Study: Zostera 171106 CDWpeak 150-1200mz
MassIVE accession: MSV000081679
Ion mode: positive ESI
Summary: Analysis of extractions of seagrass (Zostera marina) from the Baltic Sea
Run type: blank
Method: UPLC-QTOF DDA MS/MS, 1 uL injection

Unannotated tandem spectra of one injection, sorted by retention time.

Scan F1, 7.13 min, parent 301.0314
159.119 505; 170.997 528; 173.143 516; 176.146 666; 181.062 689; 187.979 505; 217.862 413; 219.859 471; 238.143 643; 240.233 441; 245.971 781; 255.229 482; 257.244 826; 259.166 826; 259.195 661; 259.210 999; 259.251 815; 260.182 608; 261.203 886; 262.155 425; 262.236 631; 263.223 746; 283.268 620; 285.177 505; 285.303 677

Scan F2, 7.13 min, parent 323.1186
206.061 107; 240.890 178; 241.874 149; 241.885 213; 243.121 86; 243.874 377; 243.885 920; 244.130 122; 244.881 167; 284.098 98; 284.111 84; 284.136 185; 284.147 147; 284.283 169; 284.300 531; 284.311 132; 285.093 453; 285.106 999; 285.171 107; 285.301 87; 307.181 186; 307.193 90

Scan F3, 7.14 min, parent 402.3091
283.263 999; 284.266 143

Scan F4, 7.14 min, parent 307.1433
184.886 978; 225.911 358; 226.914 178; 269.175 400; 269.206 999; 280.309 320; 293.208 385

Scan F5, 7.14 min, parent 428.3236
309.279 999; 310.283 161; 311.291 46

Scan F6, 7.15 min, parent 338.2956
163.147 28; 163.873 30; 191.170 37; 198.188 35; 205.199 41; 207.209 39; 221.227 43; 222.186 47; 226.212 26; 233.232 59; 247.249 60; 254.247 28; 268.117 42; 296.300 39; 299.219 34; 300.242 29; 301.076 999; 301.138 43; 301.240 37; 303.304 374; 304.300 40; 304.313 71; 305.314 29; 321.316 449; 322.264 32; 322.309 52; 322.321 45; 324.318 33

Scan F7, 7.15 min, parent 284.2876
243.134 999

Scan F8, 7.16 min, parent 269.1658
158.998 237; 185.015 218; 186.939 308; 188.925 412; 209.078 189; 209.195 337; 212.943 303; 228.005 190; 228.017 378; 228.235 999; 229.874 379; 230.242 335; 231.021 189; 232.162 483; 253.208 199; 253.223 611; 254.225 332; 264.072 298

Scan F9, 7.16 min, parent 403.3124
283.263 999; 284.267 214

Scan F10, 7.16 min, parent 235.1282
150.989 65; 153.939 60; 154.957 131; 154.969 999; 155.969 317; 156.009 59; 156.964 74; 156.982 84; 175.085 84; 175.145 65; 177.024 56; 177.096 72; 178.068 78; 179.111 230; 180.109 57; 193.999 72; 194.050 63; 194.952 217; 195.000 92; 195.994 108; 196.015 95; 196.983 74; 197.003 114; 197.157 63; 217.195 86

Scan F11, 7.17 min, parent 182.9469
150.810 391; 153.963 318; 157.098 391; 161.099 608; 164.154 420; 165.056 999; 165.979 333

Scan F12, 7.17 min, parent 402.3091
283.263 999; 284.267 180

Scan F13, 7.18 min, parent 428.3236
305.114 20; 309.278 999; 310.285 209; 311.294 141; 324.323 49; 325.324 27

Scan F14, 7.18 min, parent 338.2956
151.153 29; 157.144 28; 163.151 96; 165.166 26; 191.176 55; 193.198 41; 206.203 32; 209.189 28; 212.198 34; 229.188 28; 233.231 28; 240.231 77; 247.248 26; 296.295 61; 299.163 27; 301.076 999; 303.305 358; 304.307 72; 321.313 418; 321.328 104; 322.317 67; 322.330 40; 323.191 29; 338.300 43

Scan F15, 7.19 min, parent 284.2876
243.140 999

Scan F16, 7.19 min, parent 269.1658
169.160 530; 171.143 115; 181.058 128; 185.007 187; 191.190 122; 209.189 999; 210.223 200; 216.143 122; 227.168 303; 227.205 137; 228.226 128; 229.058 137; 230.238 122; 230.248 134; 231.092 122; 231.192 119; 251.199 231; 253.228 327

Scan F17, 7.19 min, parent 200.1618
153.057 26; 157.981 43; 158.002 999; 158.962 358; 159.009 26; 159.016 68; 159.113 29; 160.006 45; 160.025 47; 161.035 25; 161.063 26; 161.997 33; 162.988 38; 176.996 28; 181.085 25; 182.960 49

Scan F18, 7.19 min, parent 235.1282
153.987 98; 154.089 60; 154.968 999; 155.966 168; 155.980 73; 167.092 77; 175.071 59; 175.089 66; 176.098 63; 179.108 90; 191.179 120; 194.948 186; 194.956 320; 195.001 177; 195.141 60; 195.992 168; 196.010 90; 196.103 60; 196.978 87; 196.996 63; 205.929 63; 217.111 90; 217.200 118; 220.135 195

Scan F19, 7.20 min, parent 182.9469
151.074 999; 156.066 617; 159.014 647; 165.055 852; 181.066 588

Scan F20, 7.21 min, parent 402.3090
283.264 999; 284.267 151

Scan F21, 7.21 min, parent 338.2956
156.133 24; 163.150 139; 177.155 31; 177.165 35; 186.138 25; 191.180 39; 198.182 24; 205.201 28; 212.203 39; 233.233 30; 237.230 43; 247.238 26; 253.151 27; 254.245 44; 255.827 24; 268.266 38; 282.292 34; 296.295 23; 299.209 30; 301.077 999; 303.306 317; 304.308 77; 321.203 29; 321.316 359; 322.323 105; 324.329 32

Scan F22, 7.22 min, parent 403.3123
283.263 999; 284.267 180

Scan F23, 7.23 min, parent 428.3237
309.280 999; 310.282 161; 311.295 83

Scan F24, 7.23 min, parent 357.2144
183.138 148; 188.131 183; 215.862 222; 247.117 191; 253.202 163; 256.871 249; 256.893 156; 271.220 189; 273.864 226; 274.919 210; 275.125 156; 283.269 280; 296.295 475; 297.898 171; 299.300 245; 311.289 171; 314.750 210; 317.100 148; 317.202 999; 317.215 861; 318.738 237; 319.109 284; 319.265 202; 320.231 152; 329.219 177; 340.325 148; 342.367 233; 353.832 245

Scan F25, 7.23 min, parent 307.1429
151.073 87; 159.110 55; 173.132 39; 182.890 43; 184.885 999; 185.876 42; 185.882 114; 193.195 47; 225.911 267; 226.921 54; 227.919 39; 244.243 81; 247.123 41; 247.197 44; 263.025 44; 265.132 68; 265.175 59; 268.166 71; 269.197 39; 269.213 115; 270.251 55; 289.185 38; 293.210 189; 307.144 74

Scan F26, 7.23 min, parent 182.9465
151.075 896; 152.080 338; 156.152 323; 158.112 411; 166.954 440; 167.007 353; 168.955 514; 169.095 676; 172.789 999

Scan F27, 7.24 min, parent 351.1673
254.869 701; 311.127 999

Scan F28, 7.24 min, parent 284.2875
243.137 746; 243.887 999

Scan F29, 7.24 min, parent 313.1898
163.148 267; 188.124 262; 189.169 251; 207.126 273; 212.199 251; 215.145 285; 231.853 446; 232.880 262; 233.855 273; 240.968 245; 268.265 563; 271.201 326; 271.270 384; 274.213 240; 274.260 317; 275.162 319; 275.217 578; 282.317 396; 294.824 240; 313.193 999

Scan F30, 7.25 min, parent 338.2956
153.173 28; 163.144 45; 163.152 36; 167.143 51; 177.162 43; 193.187 28; 195.177 33; 198.189 46; 212.203 74; 219.216 54; 226.221 45; 233.228 44; 247.244 39; 254.024 28; 254.251 34; 256.887 27; 268.261 52; 296.295 52; 299.065 30; 301.076 999; 303.305 473; 304.309 62; 321.316 401; 322.318 89; 324.330 31

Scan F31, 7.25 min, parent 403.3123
283.263 999; 284.267 168; 285.272 20

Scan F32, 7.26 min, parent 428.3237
309.279 999; 310.282 171; 311.293 104

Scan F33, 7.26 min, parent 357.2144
251.885 173; 283.270 226; 296.299 274; 297.316 208; 317.108 240; 317.164 175; 317.195 211; 317.212 999; 319.146 275; 319.194 186; 338.353 173; 340.361 208

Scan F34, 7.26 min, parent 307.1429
159.108 111; 184.883 999; 184.893 248; 185.887 122; 213.040 107; 225.906 483; 225.915 558; 225.986 90; 229.035 97; 266.172 101; 268.028 141; 268.911 148; 269.086 142; 269.207 194; 269.220 97; 270.282 150; 275.285 127; 289.209 137; 291.244 134; 292.196 122; 293.208 113; 293.219 161

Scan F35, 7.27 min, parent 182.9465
151.981 766; 153.075 999; 153.967 790; 155.107 557; 159.114 511

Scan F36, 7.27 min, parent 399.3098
283.263 485; 284.268 48; 296.295 999; 297.298 155

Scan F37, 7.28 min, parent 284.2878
243.135 999

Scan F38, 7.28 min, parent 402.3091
283.263 999; 284.268 180; 285.273 23

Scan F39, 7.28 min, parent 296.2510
215.887 549; 216.910 584; 256.254 326; 256.268 999; 279.236 264

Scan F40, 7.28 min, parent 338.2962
153.133 45; 163.142 52; 163.154 31; 177.153 31; 207.211 42; 212.201 35; 219.209 29; 221.230 39; 226.876 29; 227.230 32; 247.243 43; 251.070 28; 254.248 70; 266.212 31; 267.248 27; 295.091 30; 296.281 44; 296.305 36; 297.298 44; 299.118 44; 301.075 999; 301.138 29; 301.173 42; 303.305 459; 304.301 57; 304.315 54; 321.315 444; 322.326 63

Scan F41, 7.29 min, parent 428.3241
309.279 999; 310.283 149; 311.294 74

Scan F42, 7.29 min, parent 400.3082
283.263 999; 284.267 121; 296.294 294; 297.299 76

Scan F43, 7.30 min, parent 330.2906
185.117 44; 201.133 39; 205.188 29; 227.106 33; 228.862 35; 240.270 145; 240.281 50; 241.916 29; 247.883 166; 248.102 30; 249.827 31; 250.145 31; 270.223 29; 270.264 32; 283.157 32; 289.233 97; 289.271 49; 291.192 568; 291.227 93; 291.253 39; 292.187 109; 292.201 89; 292.235 56; 294.306 45; 294.324 29; 298.148 33; 312.328 999; 313.330 104

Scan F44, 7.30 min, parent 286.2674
177.066 561; 184.885 346; 195.120 305; 226.012 298; 233.153 293; 244.886 342; 245.883 460; 247.227 344; 247.925 421; 249.170 295; 249.184 804; 268.290 625; 268.305 999

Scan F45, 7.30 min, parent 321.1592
173.128 399; 209.140 408; 219.080 583; 237.051 399; 238.118 358; 238.897 483; 239.892 358; 240.891 578; 241.885 999; 241.895 974; 242.886 500; 279.087 466; 279.193 433; 280.190 924; 282.218 474; 282.278 857; 282.312 483; 283.149 574; 283.172 408; 283.193 458; 305.225 358; 307.141 425

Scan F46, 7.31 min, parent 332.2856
177.175 90; 187.009 213; 204.990 107; 221.105 66; 221.986 64; 226.877 68; 233.158 68; 235.984 64; 240.273 220; 249.136 72; 252.994 64; 253.840 83; 291.150 75; 291.163 95; 291.193 999; 292.098 90; 292.199 86; 292.211 196; 292.232 64; 293.214 192; 293.228 75; 293.268 87; 295.092 64; 310.105 64; 313.332 102; 315.190 134

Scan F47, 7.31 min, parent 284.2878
283.262 21; 284.268 8; 284.331 999

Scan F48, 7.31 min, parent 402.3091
283.263 999; 284.267 144

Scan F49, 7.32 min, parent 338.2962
153.127 35; 155.144 83; 156.135 39; 163.142 44; 169.159 45; 177.162 75; 182.076 34; 184.175 46; 191.177 79; 194.120 34; 198.185 35; 226.215 49; 235.128 35; 240.241 46; 258.868 50; 261.256 49; 282.280 78; 292.239 47; 297.182 49; 299.210 40; 301.074 999; 301.145 45; 303.307 479; 304.308 123; 319.653 37; 321.315 437; 322.320 103; 324.230 52

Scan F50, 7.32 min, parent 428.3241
309.279 999; 310.282 176; 311.290 28

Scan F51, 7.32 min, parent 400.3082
283.262 999; 284.258 32; 284.269 96; 296.297 134; 297.295 28
